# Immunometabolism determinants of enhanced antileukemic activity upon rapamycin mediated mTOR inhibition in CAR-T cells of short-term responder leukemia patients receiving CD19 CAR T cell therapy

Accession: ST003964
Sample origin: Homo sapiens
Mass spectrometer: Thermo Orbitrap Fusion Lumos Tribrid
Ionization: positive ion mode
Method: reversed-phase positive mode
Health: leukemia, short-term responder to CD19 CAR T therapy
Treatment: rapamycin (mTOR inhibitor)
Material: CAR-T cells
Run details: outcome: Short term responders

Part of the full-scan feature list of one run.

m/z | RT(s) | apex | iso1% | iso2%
527.2465 | 1023 | 3.2e5 | - | -
181.9884 | 1024 | 7.8e5 | - | -
409.1835 | 1025 | 3.7e5 | - | -
489.2306 | 1026 | 3.0e5 | - | -
296.1556 | 1027 | 3.4e5 | - | -
522.3552 | 1028 | 4.4e5 | - | -
178.9908 | 1029 | 3.5e5 | - | -
119.0136 | 1029 | 4.0e5 | - | -
165.9829 | 1035 | 7.8e5 | - | -
195.9935 | 1036 | 7.7e5 | - | -
496.3397 | 1036 | 3.5e5 | - | -
126.9720 | 1039 | 4.4e5 | - | -
132.0036 | 1041 | 4.7e5 | - | -
147.0309 | 1041 | 3.5e5 | - | -
138.9953 | 1044 | 1.8e6 | - | -
111.9683 | 1044 | 9.4e5 | - | -
159.9691 | 1044 | 9.2e5 | - | -
172.9564 | 1044 | 8.8e5 | - | -
271.9166 | 1044 | 5.7e5 | - | -
196.0055 | 1044 | 4.2e5 | - | -
173.0302 | 1044 | 3.6e5 | - | -
150.0142 | 1044 | 3.0e5 | - | -
123.0804 | 1046 | 1.8e6 | - | -
352.2329 | 1047 | 3.3e5 | - | -
128.9507 | 1052 | 1.8e6 | - | -
118.0862 | 1052 | 1.1e6 | - | -
137.9875 | 1053 | 1.4e6 | - | -
130.9664 | 1053 | 7.2e5 | - | -
118.0862 | 1054 | 1.1e6 | - | -
145.0352 | 1054 | 8.4e5 | - | -
112.0179 | 1055 | 1.2e6 | - | -
125.9862 | 1055 | 9.9e5 | - | -
123.0804 | 1057 | 1.4e6 | - | -
111.9844 | 1058 | 7.6e5 | - | -
137.9875 | 1061 | 1.7e6 | - | -
111.9844 | 1063 | 8.9e5 | - | -
125.9862 | 1064 | 1.0e6 | - | -
145.0353 | 1064 | 8.7e5 | - | -
112.0179 | 1067 | 9.7e5 | - | -
139.0179 | 1067 | 4.6e5 | - | -
111.9844 | 1071 | 9.3e5 | - | -
123.0804 | 1072 | 1.0e6 | - | -
227.9830 | 1073 | 6.3e5 | - | -
184.0031 | 1073 | 3.2e5 | - | -
130.9664 | 1073 | 1.4e6 | - | -
115.9641 | 1073 | 4.9e5 | - | -
114.9715 | 1073 | 4.5e5 | - | -
199.9755 | 1074 | 3.6e5 | - | -
201.9756 | 1074 | 2.8e5 | - | -
112.0179 | 1077 | 5.9e5 | - | -
123.0804 | 1078 | 8.9e5 | - | -
172.9564 | 1078 | 6.9e5 | - | -
258.8866 | 1079 | 1.5e6 | 13 | -
286.8816 | 1079 | 3.0e5 | - | -
241.8839 | 1080 | 3.4e5 | - | -
282.9104 | 1080 | 6.6e5 | 16 | 21
102.0338 | 1080 | 6.6e5 | - | -
123.0403 | 1081 | 4.2e5 | - | -
125.9862 | 1082 | 7.9e5 | - | -
115.9640 | 1083 | 4.3e5 | - | -
125.9862 | 1084 | 9.0e5 | - | -
114.9715 | 1084 | 5.3e5 | - | -
130.9664 | 1086 | 1.7e6 | 3 | -
111.0202 | 1087 | 1.2e6 | - | -
112.0179 | 1087 | 5.3e5 | - | -
100.5100 | 1087 | 5.0e5 | - | -
139.0179 | 1087 | 3.7e5 | - | -
102.0339 | 1087 | 5.5e5 | - | -
149.9561 | 1087 | 3.7e5 | - | -
115.9641 | 1088 | 4.0e5 | - | -
111.0202 | 1089 | 1.3e6 | - | -
112.0179 | 1089 | 4.9e5 | - | -
127.9668 | 1089 | 3.1e5 | - | -
204.9668 | 1091 | 6.9e5 | - | -
158.0029 | 1091 | 1.5e6 | - | -
111.9844 | 1091 | 1.1e6 | - | -
118.0863 | 1093 | 1.2e6 | - | -
125.9862 | 1093 | 8.8e5 | - | -
112.0180 | 1093 | 5.3e5 | - | -
146.9804 | 1094 | 1.8e6 | - | -
111.0202 | 1094 | 1.3e6 | - | -
114.9715 | 1094 | 6.1e5 | - | -
100.5100 | 1094 | 5.5e5 | - | -
115.9641 | 1094 | 4.4e5 | - | -
167.9819 | 1094 | 4.2e5 | - | -
112.0179 | 1096 | 5.3e5 | - | -
100.5100 | 1098 | 4.8e5 | - | -
112.0179 | 1099 | 4.9e5 | - | -
130.0079 | 1099 | 5.2e5 | - | -
111.9844 | 1100 | 1.2e6 | - | -
275.8888 | 1100 | 4.1e5 | - | -
110.0200 | 1102 | 7.2e5 | - | -
123.0804 | 1102 | 6.3e5 | - | -
115.9641 | 1102 | 4.4e5 | - | -
123.0403 | 1102 | 4.1e5 | - | -
125.9862 | 1103 | 8.3e5 | - | -
139.0179 | 1103 | 2.9e5 | - | -
303.8839 | 1103 | 1.8e6 | - | -
110.0200 | 1105 | 7.7e5 | - | -
130.0079 | 1105 | 4.9e5 | - | -
102.0338 | 1105 | 4.5e5 | - | -
139.9822 | 1106 | 1.3e6 | - | -
112.0180 | 1106 | 4.3e5 | - | -
114.9715 | 1106 | 6.3e5 | - | -
146.9804 | 1107 | 1.8e6 | - | -
111.9844 | 1108 | 1.1e6 | 4 | -
125.9862 | 1109 | 9.0e5 | - | -
102.0338 | 1110 | 4.5e5 | - | -
138.0914 | 1111 | 8.3e5 | - | -
111.0202 | 1112 | 9.8e5 | - | -
123.0403 | 1112 | 3.7e5 | - | -
110.0200 | 1112 | 6.7e5 | - | -
125.9862 | 1113 | 8.7e5 | - | -
115.9641 | 1113 | 4.2e5 | - | -
100.5100 | 1114 | 4.0e5 | - | -
111.0202 | 1114 | 9.1e5 | - | -
118.0863 | 1115 | 1.4e6 | - | -
111.9844 | 1115 | 9.9e5 | - | -
114.9715 | 1115 | 6.3e5 | - | -
158.0030 | 1117 | 1.4e6 | - | -
125.9863 | 1117 | 9.5e5 | - | -
111.0203 | 1119 | 8.7e5 | - | -
100.5100 | 1119 | 3.5e5 | - | -
111.9844 | 1119 | 8.8e5 | - | -
114.9715 | 1119 | 6.8e5 | - | -
123.0403 | 1119 | 4.4e5 | - | -
112.0180 | 1119 | 3.8e5 | - | -
125.9862 | 1120 | 9.0e5 | - | -
123.0804 | 1120 | 5.0e5 | - | -
110.0201 | 1121 | 5.9e5 | - | -
112.0180 | 1121 | 3.2e5 | - | -
139.9822 | 1122 | 1.7e6 | - | -
146.9804 | 1123 | 1.7e6 | - | -
111.9844 | 1123 | 8.3e5 | - | -
110.0200 | 1125 | 5.3e5 | - | -
111.9844 | 1126 | 8.5e5 | 3 | -
130.0079 | 1126 | 4.1e5 | - | -
111.0202 | 1128 | 7.3e5 | - | -
100.5100 | 1128 | 3.6e5 | - | -
130.0079 | 1128 | 4.7e5 | - | -
102.0339 | 1128 | 3.2e5 | - | -
123.0804 | 1129 | 5.6e5 | - | -
110.0201 | 1129 | 5.2e5 | - | -
115.9640 | 1129 | 3.6e5 | - | -
125.9863 | 1130 | 8.9e5 | - | -
138.0913 | 1132 | 5.1e5 | - | -
130.9664 | 1132 | 1.8e6 | - | -
115.9641 | 1132 | 3.8e5 | - | -
110.0201 | 1134 | 5.2e5 | - | -
125.9862 | 1135 | 8.0e5 | 4 | -
112.0180 | 1136 | 3.0e5 | - | -
123.0403 | 1137 | 3.6e5 | - | -
100.5099 | 1137 | 3.0e5 | - | -
130.9665 | 1137 | 1.8e6 | - | -
118.0863 | 1138 | 1.5e6 | - | -
138.0914 | 1138 | 5.4e5 | - | -
100.5100 | 1138 | 3.2e5 | - | -
111.0202 | 1139 | 6.4e5 | - | -
130.9664 | 1144 | 1.7e6 | - | -
111.9844 | 1144 | 6.6e5 | - | -
115.9641 | 1145 | 3.7e5 | - | -
125.9862 | 1146 | 9.0e5 | - | -
130.9664 | 1147 | 1.7e6 | - | -
111.9684 | 1147 | 3.0e5 | - | -
130.9664 | 1149 | 1.8e6 | - | -
110.0201 | 1151 | 3.6e5 | - | -
115.9641 | 1153 | 3.7e5 | - | -
122.0964 | 1156 | 1.3e6 | - | -
125.9863 | 1156 | 9.0e5 | - | -
100.5100 | 1156 | 3.6e5 | - | -
111.0202 | 1156 | 4.8e5 | - | -
111.9684 | 1157 | 3.0e5 | - | -
123.0804 | 1158 | 4.8e5 | - | -
130.9664 | 1159 | 1.6e6 | - | -
100.5099 | 1159 | 2.8e5 | - | -
125.9862 | 1161 | 8.7e5 | - | -
130.0079 | 1161 | 4.7e5 | - | -
130.0079 | 1163 | 4.2e5 | - | -
138.0913 | 1164 | 4.3e5 | - | -
125.9862 | 1165 | 8.5e5 | - | -
111.9844 | 1166 | 4.9e5 | - | -
111.0202 | 1166 | 4.6e5 | - | -
115.9641 | 1166 | 4.0e5 | - | -
123.0404 | 1166 | 3.5e5 | - | -
130.9664 | 1167 | 1.7e6 | - | -
125.9862 | 1167 | 8.6e5 | - | -
110.0200 | 1167 | 3.0e5 | - | -
111.9684 | 1167 | 3.0e5 | - | -
125.9862 | 1173 | 8.9e5 | - | -
123.0804 | 1173 | 5.1e5 | - | -
118.0863 | 1174 | 1.6e6 | - | -
115.9641 | 1174 | 3.5e5 | - | -
123.0403 | 1174 | 3.2e5 | - | -
123.0804 | 1176 | 4.7e5 | - | -
125.9862 | 1178 | 8.8e5 | - | -
130.0079 | 1179 | 4.3e5 | - | -
118.0862 | 1180 | 1.4e6 | - | -
144.9822 | 1181 | 1.7e6 | - | -
111.9683 | 1183 | 2.8e5 | - | -
130.9664 | 1183 | 1.5e6 | - | -
114.9715 | 1183 | 6.1e5 | - | -
123.0804 | 1183 | 4.6e5 | - | -
125.9862 | 1186 | 9.2e5 | - | -
115.9641 | 1187 | 3.3e5 | - | -
123.0804 | 1187 | 4.9e5 | - | -
130.0079 | 1191 | 4.2e5 | - | -
115.9641 | 1191 | 3.6e5 | - | -
122.0964 | 1192 | 7.4e5 | - | -
130.9664 | 1192 | 1.5e6 | - | -
122.0964 | 1196 | 7.2e5 | - | -
